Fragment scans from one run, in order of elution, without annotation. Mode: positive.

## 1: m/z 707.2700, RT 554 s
357.1340,3
357.1544,4
373.1231,100
374.1328,4
397.1793,4
509.2471,4
510.3029,3
544.7620,4
557.3616,5
589.7628,3
594.2908,3
604.3753,6
628.3589,4
666.4119,3
667.4136,5
672.3066,3
690.3845,3
707.2798,72

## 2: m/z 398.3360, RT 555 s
107.0879,2
309.2779,49
310.2793,5
310.3060,4
357.1486,100
358.1505,18

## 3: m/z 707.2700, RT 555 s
195.0989,3
315.2211,7
322.2117,3
357.1395,4
371.1669,4
373.1150,49
373.1305,60
374.1146,4
437.2352,5
455.1638,5
518.2278,3
531.2197,3
551.8425,4
562.2350,3
627.7615,3
689.4349,3
704.8901,3
707.2777,100

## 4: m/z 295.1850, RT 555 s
57.0698,21
71.0889,31
95.0898,28
105.0764,27
107.0846,28
109.1022,61
109.1099,29
119.0614,21
135.1150,32
137.1354,100
161.1377,33
191.1841,37
195.1194,37
198.1280,32
245.2308,81
278.1061,25
278.1207,57
280.1238,31

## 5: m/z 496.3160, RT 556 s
104.1061,25
104.1139,6
133.0928,3
184.0739,100
185.0753,14
269.0717,4
313.2730,3
357.1506,4
414.1132,8
414.1336,3
415.0977,3
415.1255,3
416.1270,3
420.2567,5
455.3511,3
478.3321,3
479.3313,6
496.3125,3

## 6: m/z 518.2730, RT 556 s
104.1121,9
229.1215,16
257.1154,11
257.1295,20
275.1765,13
285.1099,10
289.1412,30
303.1597,65
317.1348,39
335.1886,65
336.1947,8
349.1603,9
363.1773,100
363.2006,15
364.1721,9
364.1874,23
395.2117,13
409.2103,8

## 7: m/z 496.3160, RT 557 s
104.1065,55
104.1125,20
105.1145,7
184.0732,100
184.0873,17
205.1301,6
205.1492,7
255.1754,7
305.1548,8
313.2932,5
331.0956,11
355.2073,10
357.1459,10
414.1268,14
420.2676,8
457.2271,7
478.3273,42
479.3340,9

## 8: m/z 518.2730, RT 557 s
229.1283,16
257.1137,24
275.1642,12
289.1456,27
303.1586,28
317.1377,42
317.1493,53
331.1556,42
335.1874,41
349.1615,15
350.1762,10
351.1297,20
363.1823,100
364.1788,10
364.1933,19
377.1956,21
393.1635,10
395.2111,21

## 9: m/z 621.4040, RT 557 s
197.1371,79
210.0769,75
292.1257,54
319.1118,71
329.1841,56
353.1564,54
423.6767,65
472.5606,67
511.2967,71
521.0662,100
526.8798,69
539.0541,54
551.8163,58
558.0732,69
563.3274,85
564.2982,56
593.9097,60
615.4149,75

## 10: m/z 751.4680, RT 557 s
182.1239,8
411.9767,5
461.9190,6
581.3408,11
592.9485,6
597.2332,12
601.4036,5
611.3881,9
618.3054,7
640.3481,5
669.3170,100
670.2851,14
670.3173,36
679.4725,6
680.4854,8
699.8455,6
715.4609,14
721.8497,14

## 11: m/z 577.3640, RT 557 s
157.0763,14
213.1616,14
238.1528,14
250.1839,21
263.1397,18
270.1653,16
286.0626,22
313.2274,19
385.2544,21
423.2101,42
435.6975,17
455.0796,14
490.7865,15
495.3357,31
559.3256,17
559.3917,15
560.3425,24
577.3585,100

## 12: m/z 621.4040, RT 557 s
165.0989,29
191.1348,33
225.1207,40
287.0665,59
410.0590,35
473.3382,71
481.1944,100
505.9653,38
506.2821,34
519.2399,34
521.0303,31
521.0591,33
522.0167,38
544.6871,32
549.2952,36
581.3360,39
581.3570,40
600.7560,33

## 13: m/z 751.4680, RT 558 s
157.0781,8
168.9341,9
278.1321,10
357.1475,13
368.1373,7
428.1104,10
490.3961,12
507.3855,8
511.2679,8
605.3342,8
605.4796,13
606.3654,9
615.4734,11
669.3055,54
670.3196,100
692.3051,8
694.2968,15
700.1915,8

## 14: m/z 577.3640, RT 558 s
111.1148,19
161.0825,24
192.0035,22
204.1154,20
209.1166,29
250.1429,23
296.1537,20
300.2746,20
329.1827,21
336.1557,31
431.3346,20
433.2500,29
455.0896,26
496.0967,24
515.2682,20
517.2115,20
554.7253,29
577.3583,100

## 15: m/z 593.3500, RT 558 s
117.0954,83
179.1078,44
220.0999,56
223.0723,67
267.1833,52
269.1286,59
320.1288,56
359.1507,52
371.1534,48
406.2924,100
417.1573,50
422.1683,52
488.0608,74
506.2916,44
543.7631,46
553.3195,80
553.6990,52
576.3144,56

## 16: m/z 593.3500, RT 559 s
102.0723,64
181.0601,37
259.1642,31
285.1961,42
311.2161,45
317.0826,40
381.2013,31
387.2585,49
481.3486,30
495.1818,31
501.7173,100
502.4471,31
516.2040,33
517.3042,62
534.3749,82
548.2855,33
550.2664,33
553.3093,45

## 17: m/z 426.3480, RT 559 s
229.1225,3
296.2512,3
322.3078,18
323.3130,100
323.3384,3
324.3255,11
399.2706,3

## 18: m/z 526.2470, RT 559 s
110.0331,43
113.0461,25
158.1304,52
210.0891,100
211.0940,85
238.1212,22
245.2018,29
269.1915,24
297.1105,33
297.1738,25
312.1520,23
357.1429,42
401.2368,24
457.2464,30
475.3442,48
485.3175,38
485.3329,68
486.3366,40

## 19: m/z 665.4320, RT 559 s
131.0711,5
175.1164,5
251.1377,4
252.1692,5
287.1751,6
399.1604,10
483.9227,5
510.8139,5
574.7954,6
584.1986,6
584.2682,5
592.6569,10
636.5427,5
646.4826,10
647.4003,8
648.2979,5
648.3845,11
665.4390,100

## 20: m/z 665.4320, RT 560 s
223.1504,7
279.8961,7
335.0550,8
354.2202,15
368.1919,8
411.0214,7
436.7553,9
456.3254,9
496.4045,9
521.2131,13
540.2665,9
551.3729,9
592.2800,10
592.3500,17
607.3741,10
624.2539,15
630.8105,12
665.4411,100

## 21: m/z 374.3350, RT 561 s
88.0746,7
118.0908,2
122.0794,5
312.3296,3
326.3432,100
327.3454,24
356.3500,5

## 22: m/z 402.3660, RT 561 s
88.0795,4
102.0922,10
147.0810,4
165.1280,5
177.1089,5
223.1419,4
243.1022,4
265.0894,7
300.1919,4
340.3569,100
341.3536,14
343.2795,4
360.1899,4
362.2331,5
365.2466,5
384.3500,4
384.3960,6
385.2630,6

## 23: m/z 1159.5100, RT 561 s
556.3054,100
593.4591,32
646.4135,32
692.3368,52
761.8130,37
806.4954,54
852.4425,60
951.4402,94
956.1117,38
1041.4258,37
1050.5804,35
1063.5487,43
1073.1663,34
1079.0420,35
1119.2773,38
1133.2867,51
1148.6284,51
1154.5304,51

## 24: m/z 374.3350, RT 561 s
88.0764,4
122.0792,3
326.3436,100
327.3457,10
338.3434,2
356.3525,4

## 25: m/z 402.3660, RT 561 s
89.0651,7
95.0896,7
146.0988,6
184.0819,7
209.0878,6
218.1941,9
223.8519,6
270.1509,6
302.1734,6
315.1370,12
320.2376,8
321.2262,8
340.3610,100
341.3665,41
353.1870,8
357.2606,12
363.1877,7
384.4109,12

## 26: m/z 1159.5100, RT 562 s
214.1479,52
581.1656,100
692.2952,60
692.3318,93
756.4752,57
821.1199,93
847.3082,55
888.9655,69
892.2054,50
909.4377,71
1003.9563,57
1019.3218,76
1024.6198,60
1025.9762,52
1056.8762,57
1119.4714,74
1138.8159,83
1141.4937,52

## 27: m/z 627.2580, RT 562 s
104.1125,41
123.1167,60
157.0988,73
234.1863,71
305.1102,67
313.2782,40
332.2536,47
357.1502,51
393.3807,61
403.2386,54
421.2856,37
440.6679,59
455.3296,56
523.7576,49
540.0146,100
546.2224,41
557.7787,44
568.3864,69

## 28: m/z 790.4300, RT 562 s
117.0578,31
199.1250,25
307.2123,23
317.1370,32
492.2225,24
563.2885,51
603.8024,50
614.6378,41
618.4410,31
705.3156,30
709.0027,36
722.3239,30
728.2098,27
749.9177,26
751.7972,51
778.8922,27
782.8475,81
790.4216,100

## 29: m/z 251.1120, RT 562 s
131.0885,13
139.0620,15
165.0689,20
166.0783,14
167.0850,25
167.0918,14
180.0957,14
192.0964,12
193.1084,26
195.1199,100
203.0807,11
203.0892,13
209.1035,15
209.1320,12
218.1123,29
223.1082,13
223.1630,16
224.1181,18

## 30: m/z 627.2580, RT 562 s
105.0738,55
191.0791,98
197.1958,84
309.2366,89
316.2514,70
338.1961,52
339.1577,95
437.1929,95
461.2333,61
479.3438,57
511.1841,70
518.6943,50
545.9926,100
547.3890,50
557.1742,50
582.3816,68
591.4402,77
609.4501,93

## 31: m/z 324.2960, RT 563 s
67.0651,37
83.0855,40
85.1012,40
95.0876,83
107.0901,55
109.1020,85
123.1136,43
125.1332,39
151.1535,100
153.0690,46
155.0932,35
158.0590,28
187.7753,27
249.2669,39
263.1504,33
267.2777,51
276.0993,32
283.2268,38

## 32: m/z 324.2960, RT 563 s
95.0825,38
99.0336,65
109.1028,29
111.1202,31
123.1157,33
161.0994,52
182.0931,33
211.0655,42
231.1459,29
239.1018,31
250.1435,77
263.1483,28
279.2155,69
282.2174,35
283.2153,100
283.2356,62
285.1110,53
307.2462,49

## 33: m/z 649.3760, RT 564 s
95.0413,39
100.0810,45
144.0764,55
171.0985,45
177.0875,57
203.1320,72
259.0628,55
337.9472,39
425.3290,48
496.0755,55
504.0648,48
507.2495,39
509.4019,100
565.2480,46
568.2833,52
589.4269,78
614.2933,41
639.1147,42

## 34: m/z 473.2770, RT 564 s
196.1223,2
221.9842,2
231.2155,2
246.1698,5
251.0808,3
323.1344,2
351.1285,100
351.1645,3
351.2081,3
352.1332,4
369.1451,4
387.1934,2
392.1869,3
433.1795,3
455.2592,3
456.4271,2

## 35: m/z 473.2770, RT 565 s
98.9848,2
140.1108,3
146.0581,3
193.1326,3
204.1559,2
230.1648,2
235.1576,2
256.2649,4
323.1749,3
341.2575,3
351.1321,100
352.1331,6
369.1378,4
392.1664,4
393.1287,3
430.2273,3
433.1628,5
438.3141,3

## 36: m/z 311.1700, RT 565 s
79.0570,22
95.0875,31
119.0560,31
119.0927,21
150.0311,23
167.0419,21
195.1148,44
195.1245,100
196.1392,37
207.1194,43
209.0981,23
211.1441,41
218.1146,30
251.1395,23
268.2027,28
271.2091,33
279.1451,21
296.3349,26

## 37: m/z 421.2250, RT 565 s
71.0914,12
117.0681,14
165.1122,8
191.1013,7
237.0092,9
237.1297,9
246.1073,12
248.9442,8
266.1692,8
301.1895,14
302.2067,8
335.1745,7
346.1571,8
347.2871,11
350.1750,16
375.2758,10
381.1649,100
381.1859,42

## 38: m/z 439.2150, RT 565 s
111.0801,4
125.0989,5
244.2232,5
276.2066,8
279.1361,5
327.9363,6
332.2321,5
347.2510,5
357.1449,100
358.1345,5
358.1564,39
380.2195,5
383.1925,12
398.3200,6
399.1807,14
399.2189,7
399.2650,5
410.2107,17

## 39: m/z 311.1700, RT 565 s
81.0682,37
105.0730,19
109.1041,19
149.0608,22
151.1536,19
152.0637,20
163.0564,19
171.1202,19
179.0941,35
195.1200,19
221.2270,19
251.1374,31
264.1482,40
265.0840,26
271.2033,67
271.2140,100
293.2120,28
303.0510,28

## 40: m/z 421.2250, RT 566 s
146.1065,6
159.1201,6
161.0871,5
168.0622,8
176.1058,7
177.1643,5
203.1164,5
207.1225,5
253.1318,7
265.9640,7
323.2387,5
341.1715,14
341.1931,6
361.2162,5
381.1561,29
381.1753,100
401.0369,5
406.1938,6

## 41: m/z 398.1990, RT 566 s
121.1025,7
163.1489,6
173.1354,8
191.1796,13
201.1689,9
203.1499,9
214.1378,7
219.1724,10
219.1821,8
232.1437,26
245.1491,6
247.1733,8
254.0957,15
261.1852,15
279.1923,9
311.1627,6
357.1478,100
358.1529,20

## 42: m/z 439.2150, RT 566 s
85.1103,3
133.0869,9
141.1614,3
155.0073,3
163.1167,2
204.1149,3
210.1247,3
245.1028,3
279.1510,2
298.1816,3
311.1961,3
339.2331,3
357.1471,100
357.2157,4
358.1486,19
383.1866,8
399.2496,4
410.2067,16

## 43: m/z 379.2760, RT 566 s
73.0633,13
85.1016,23
89.0615,100
105.0331,21
133.0871,57
142.0232,14
147.0814,14
161.0592,18
164.0720,14
167.1179,18
169.1051,31
209.0941,14
266.2891,30
273.1276,17
291.2041,15
298.2558,17
339.1846,34
351.2323,16

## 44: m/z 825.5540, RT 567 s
283.1599,2
339.6861,2
343.9135,2
358.1545,2
373.1267,4
397.2086,2
499.3081,2
533.2075,2
549.1909,2
598.4178,2
658.3068,2
708.3020,2
714.3593,2
785.0455,4
787.8996,2
802.7535,4
818.0554,2
825.5596,100

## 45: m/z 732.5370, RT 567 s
115.0726,9
115.0796,9
117.0964,68
175.1265,39
175.1375,57
233.1708,23
291.2208,9
350.2784,9
357.1437,9
407.3101,23
419.2004,9
533.2793,9
619.7893,12
691.3050,100
691.3372,41
692.2836,8
692.3184,44
715.5496,16

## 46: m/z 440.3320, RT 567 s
89.0619,43
127.0716,4
133.0859,56
177.1159,22
196.1266,4
219.1423,4
231.1823,5
239.1487,5
283.1656,4
283.1769,5
357.1507,12
358.1535,100
359.1489,27
360.2052,4
375.2805,4
411.2008,5
411.2213,6
434.9358,5

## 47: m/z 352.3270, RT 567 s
95.0893,3
97.1061,10
109.0985,7
138.0656,6
206.0771,3
212.2463,5
219.1741,3
237.1783,3
247.1742,5
249.0977,5
269.9995,4
270.2796,100
271.2877,26
283.2255,3
293.1696,4
308.1046,3
311.2082,7
334.3479,3

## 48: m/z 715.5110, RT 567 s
59.0440,8
115.0792,14
117.0909,100
118.0973,10
133.0966,11
175.1277,11
175.1381,22
176.1315,8
233.1785,27
357.1653,14
373.1259,16
416.1892,10
529.9910,9
548.8076,9
610.9230,24
675.3281,18
676.3315,8
684.3672,9

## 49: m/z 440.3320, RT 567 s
89.0613,80
133.0868,55
133.0944,17
155.0807,5
177.1124,10
177.1189,6
177.1344,7
283.1724,8
283.1827,5
345.1154,8
357.1507,28
358.1502,100
359.1415,28
359.1584,16
399.1678,6
399.1828,6
400.2754,5
423.2961,6

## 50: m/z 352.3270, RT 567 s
95.0845,6
107.0896,4
123.1136,4
138.1084,3
165.0895,4
175.1544,3
219.1752,5
223.1096,3
225.1082,7
245.0397,4
247.1351,4
263.1760,3
270.2825,100
271.2847,12
293.1238,4
307.1841,3
335.1469,3
347.6970,3

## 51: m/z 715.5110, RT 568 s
59.0508,17
115.0763,16
117.0937,100
118.0954,9
173.1137,8
175.1336,27
176.1441,20
233.1664,8
342.1660,7
358.1467,12
365.1454,11
381.1707,7
385.1887,7
617.3755,7
655.4028,8
666.6799,6
675.3121,9
675.3425,30

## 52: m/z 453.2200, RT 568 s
109.1042,2
123.0374,2
138.0657,100
157.0992,2
192.1105,2
237.1064,16
237.1166,21
238.1152,10
239.1209,28
239.1333,14
239.1446,3
331.1648,3
342.1245,3
351.1356,3
353.2127,3
371.1733,6
372.1729,4

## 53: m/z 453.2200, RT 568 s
123.0466,6
138.0656,100
138.0746,17
139.0757,14
145.1363,5
237.1104,27
238.1187,13
239.1264,46
240.1265,6
315.2267,5
331.1749,7
351.1371,5
353.7092,6
367.2334,5
371.1605,5
372.1735,6
412.1827,6
413.2652,11

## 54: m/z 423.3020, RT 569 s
73.0671,35
89.0561,45
89.0600,100
117.0958,24
137.1355,38
147.1222,28
162.8460,24
207.1775,30
225.1693,34
270.2569,31
289.2119,39
313.1741,76
337.2446,33
343.1424,33
357.1607,30
370.1447,30
394.2079,52
406.3642,24

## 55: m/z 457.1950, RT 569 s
156.8965,2
175.1107,2
215.0815,2
232.1830,3
335.1550,100
353.1585,5
376.1762,12

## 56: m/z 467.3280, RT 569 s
89.0595,100
113.0561,32
124.0396,32
133.0788,52
133.0912,99
151.0782,39
156.1082,47
177.0504,55
183.1120,32
257.9679,34
261.1099,33
277.1038,45
349.0569,33
379.1695,36
402.3952,60
409.2490,35
427.2066,34
427.2283,54

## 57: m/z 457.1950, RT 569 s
335.1536,100
353.1604,2
353.1761,3
358.1621,2
361.2147,3
376.1777,13
376.1901,6

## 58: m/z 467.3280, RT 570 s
87.0884,23
89.0604,100
111.0469,30
116.0866,24
133.0856,93
141.1662,27
142.9397,50
195.0975,24
205.0605,37
209.1185,22
211.1486,24
221.2219,23
263.1333,27
280.0266,22
292.1783,23
339.2178,24
378.0988,32
427.2880,21

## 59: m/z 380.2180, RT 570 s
71.0861,100
109.0667,82
113.9981,45
156.0325,50
179.1382,64
179.1648,45
189.1232,43
236.2370,46
251.1690,50
267.1922,46
271.1712,54
283.1457,54
294.3153,45
295.2712,54
301.1550,50
321.2137,84
325.2281,54
370.2055,66

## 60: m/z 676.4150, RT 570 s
107.0941,6
223.1481,58
228.1238,9
241.1507,8
241.1648,13
242.1626,12
297.1776,10
395.1657,10
454.2941,6
492.3922,6
492.4157,6
493.3746,7
535.4100,100
536.4211,23
605.7401,9
616.4119,13
633.3880,6
676.4100,33

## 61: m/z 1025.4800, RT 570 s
99.0457,3
520.4571,4
573.0804,3
634.2505,5
691.3027,12
692.3104,3
713.5467,3
717.9441,3
748.8305,5
765.2587,4
777.3384,7
804.4373,6
808.4214,4
842.2208,4
848.8618,4
975.3832,4
1008.4800,3
1025.4735,100

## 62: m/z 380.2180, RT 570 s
109.0741,60
111.0797,57
127.9841,55
139.0564,50
171.0185,55
173.0333,63
200.0975,45
207.1102,53
207.1416,80
235.1084,100
239.1148,45
249.0866,55
251.1071,48
287.1151,82
290.2449,52
318.2640,45
339.1915,75
364.1808,82

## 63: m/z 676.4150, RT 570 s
159.1055,17
180.1519,8
209.0911,8
223.1430,89
223.1561,13
224.1293,10
241.1543,22
277.1767,13
303.0919,13
535.4153,100
536.4161,34
561.3846,11
590.3065,15
613.1613,12
616.3965,11
619.1769,14
631.2914,8
676.4113,12

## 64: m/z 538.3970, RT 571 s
520.4387,100

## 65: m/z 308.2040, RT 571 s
69.0691,74
95.0827,41
99.0834,44
109.0241,57
109.0962,41
115.0506,39
125.0686,46
185.8913,97
200.1425,41
201.1128,57
208.1169,100
226.9068,41
234.1328,41
255.1848,71
259.2437,67
291.1172,72
292.1062,46
292.1242,98

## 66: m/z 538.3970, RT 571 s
538.2892,1
538.4257,100

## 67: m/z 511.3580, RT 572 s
85.1014,15
87.0467,11
89.0624,100
90.0609,10
133.0897,86
141.1653,12
177.1158,38
190.0971,9
206.1172,14
215.0688,10
222.1180,9
239.1411,11
252.1977,11
393.1382,15
394.1621,10
449.2700,9
471.3064,10
506.2666,16

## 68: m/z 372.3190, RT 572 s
70.0667,7
71.0911,16
88.0784,33
88.0841,15
97.0623,10
106.0824,33
106.0964,10
109.1068,19
203.1171,8
248.9915,9
291.2817,9
294.2009,17
309.2585,8
311.2947,100
311.3076,31
312.2977,24
313.1836,9
326.2089,7

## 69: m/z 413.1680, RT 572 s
105.0782,100
121.1027,57
123.0481,57
137.1018,82
139.1230,78
143.0919,78
148.1149,73
205.1619,69
247.0993,92
285.1915,84
295.1002,78
298.0519,67
307.2411,80
322.1201,80
331.2785,96
332.2758,65
354.3683,55
384.1945,59

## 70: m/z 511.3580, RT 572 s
73.0698,17
81.0733,14
85.1011,44
89.0598,100
133.0863,76
197.1527,14
214.0583,17
226.0915,13
229.1284,15
255.0893,22
275.1108,14
282.1786,18
353.1598,20
374.2711,14
395.7814,19
471.2389,15
471.2781,29
472.2675,17

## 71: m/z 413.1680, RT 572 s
81.0749,23
101.1147,17
120.0888,23
148.0723,18
163.1041,23
208.0791,18
211.1003,18
212.0452,19
253.2403,22
255.1468,25
310.3328,18
322.6830,19
331.2746,100
373.1875,49
373.2039,19
377.2586,21
381.1436,28
395.2468,36

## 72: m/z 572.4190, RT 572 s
89.0612,46
90.0645,4
117.0940,8
133.0859,100
141.1660,15
177.1126,11
221.1445,7
222.1461,5
273.2465,11
274.2593,4
343.1968,6
372.2396,3
397.2495,8
415.2479,16
415.2652,7
531.2800,6
540.2458,4
554.4481,4

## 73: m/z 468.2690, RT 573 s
117.0804,56
131.0940,33
144.0856,24
161.0506,34
169.1399,25
192.0687,27
271.1335,36
274.7287,24
277.1284,27
357.0494,32
365.2770,24
388.2971,27
425.2372,29
427.2243,57
450.2642,35
450.4120,60
451.2857,26
468.2676,100

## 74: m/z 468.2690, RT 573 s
71.0508,40
117.0853,40
118.0743,37
125.0932,45
139.0998,42
176.1047,37
195.1033,47
253.1682,73
260.1157,40
282.2546,50
283.1631,39
306.1143,100
313.1511,45
314.3158,82
343.2195,42
387.1593,68
427.2143,45
433.2155,82

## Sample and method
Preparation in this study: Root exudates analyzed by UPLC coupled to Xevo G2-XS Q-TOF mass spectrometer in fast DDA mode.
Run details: run type: pooled QC
Study: CoverCrop RootExudates LCMS/MS DDA
